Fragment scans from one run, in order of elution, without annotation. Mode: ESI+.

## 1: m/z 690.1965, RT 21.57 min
344.967 14
357.078 14
358.018 13
359.003 23
431.060 42
432.052 46
433.038 100
434.061 52
435.039 45
690.197 14

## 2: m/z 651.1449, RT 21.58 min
221.148 64
355.126 65
429.125 50
489.061 51
562.395 58
591.473 49
594.529 53
595.427 78
632.327 71
633.474 100

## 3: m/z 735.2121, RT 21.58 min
658.643 17
674.737 50
675.704 18
677.268 22
689.569 19
699.269 21
700.824 22
717.005 100
717.734 94
726.332 33

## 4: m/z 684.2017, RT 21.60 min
149.045 29
221.084 49
225.043 29
281.051 18
285.010 18
341.018 100
355.070 72
359.029 74
400.985 18
429.088 43

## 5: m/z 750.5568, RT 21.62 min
582.394 25
663.404 97
665.071 30
666.060 22
687.499 38
692.173 36
715.549 41
731.813 50
732.746 100
733.592 35

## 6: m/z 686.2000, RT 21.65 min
149.045 60
221.085 81
341.018 100
342.019 51
343.016 96
355.070 62
357.068 81
359.029 75
361.026 74
431.087 56

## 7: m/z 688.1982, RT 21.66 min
149.045 44
221.084 40
223.080 40
342.018 36
343.015 100
344.015 41
345.013 42
357.067 67
361.026 75
431.086 40

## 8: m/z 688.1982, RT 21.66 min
343.002 19
344.100 11
357.041 17
358.108 14
359.135 17
429.150 16
430.072 20
431.060 100
432.060 62
433.126 86

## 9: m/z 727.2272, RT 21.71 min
590.973 17
613.352 17
639.810 17
642.325 37
667.524 24
669.540 29
691.584 32
708.723 58
709.599 100
710.571 36

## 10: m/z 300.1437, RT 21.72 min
110.937 41
113.934 20
129.054 18
180.988 15
226.171 16
240.157 85
241.218 17
266.174 19
282.279 100
283.111 86

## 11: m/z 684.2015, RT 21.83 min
149.045 29
221.084 47
225.043 26
281.051 20
285.010 18
341.018 100
355.070 69
359.029 78
400.984 15
429.088 40

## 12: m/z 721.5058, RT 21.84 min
635.791 26
647.326 17
661.490 95
663.542 30
675.503 18
685.667 39
694.491 18
702.864 35
703.645 100
704.552 70

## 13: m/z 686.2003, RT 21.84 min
149.045 46
221.085 73
341.018 82
343.016 89
355.070 76
357.068 79
359.029 63
361.026 74
429.088 47
431.087 100

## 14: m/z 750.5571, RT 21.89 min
663.369 100
664.712 27
665.670 28
691.586 30
692.429 53
714.658 34
715.515 41
731.513 45
732.497 91
733.487 27

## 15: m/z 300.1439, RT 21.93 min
80.916 7
219.047 18
226.277 8
240.107 37
241.971 16
254.166 31
255.217 7
258.229 24
282.164 100
283.094 95

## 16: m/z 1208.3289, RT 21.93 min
340.938 76
429.149 100
615.049 39
639.102 47
685.150 41
1092.511 39
1150.408 69
1160.994 40
1170.438 53
1201.009 56

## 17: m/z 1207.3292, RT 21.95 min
365.344 43
488.952 44
638.278 84
815.280 41
820.922 41
1004.669 76
1012.618 42
1052.280 40
1144.460 84
1188.844 100

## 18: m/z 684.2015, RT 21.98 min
149.045 29
221.085 48
225.043 29
281.051 17
285.010 18
341.018 100
355.070 70
359.029 79
400.985 17
429.089 45

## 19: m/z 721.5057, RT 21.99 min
591.448 19
636.446 23
661.427 87
663.419 44
675.569 27
685.521 44
694.566 29
702.797 37
703.632 100
704.608 61

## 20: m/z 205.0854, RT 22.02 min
104.070 9
159.118 6
163.968 12
205.086 100

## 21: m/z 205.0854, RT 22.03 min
104.036 12
105.031 10
121.037 5
148.992 100
164.074 25
177.226 5
187.218 12

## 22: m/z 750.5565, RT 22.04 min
663.435 100
665.223 40
687.385 27
690.524 46
692.464 65
708.373 29
715.539 30
731.671 29
732.504 100
733.449 40

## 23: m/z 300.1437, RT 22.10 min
111.035 20
194.785 57
197.242 23
200.054 25
236.045 19
240.257 47
241.118 23
257.992 29
282.199 51
283.134 100

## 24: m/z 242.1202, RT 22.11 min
113.092 7
178.140 8
182.090 100
183.114 6
199.962 6
206.211 9
207.193 7
223.027 16
224.253 80
225.259 41

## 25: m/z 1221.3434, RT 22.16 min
281.092 11
354.932 29
356.176 12
429.097 18
430.111 42
503.044 29
577.160 10
1014.703 10
1184.893 16
1186.179 100

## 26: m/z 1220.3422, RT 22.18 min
280.967 16
325.023 23
326.953 13
340.972 46
354.965 64
371.137 12
429.018 63
502.993 23
1185.118 100
1185.918 13

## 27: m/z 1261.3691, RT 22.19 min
546.188 40
636.522 62
845.008 39
913.487 86
926.807 66
1125.687 40
1142.027 62
1201.926 56
1215.867 100
1224.851 60

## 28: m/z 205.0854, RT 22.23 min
104.059 10
105.143 5
134.959 4
148.979 100
163.007 12
163.923 25
177.185 3

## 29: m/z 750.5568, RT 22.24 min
663.360 88
665.174 32
690.708 48
692.428 52
714.328 31
715.644 64
723.575 42
731.673 58
732.641 100
733.589 37

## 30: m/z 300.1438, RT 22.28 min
107.985 27
137.010 41
181.124 22
197.063 20
241.227 34
245.098 34
263.898 17
265.107 21
282.206 72
283.239 100

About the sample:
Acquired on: LTQ Velos ETD
Run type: blank
Method: LC-MS/MS lipidomics positive mode
Study: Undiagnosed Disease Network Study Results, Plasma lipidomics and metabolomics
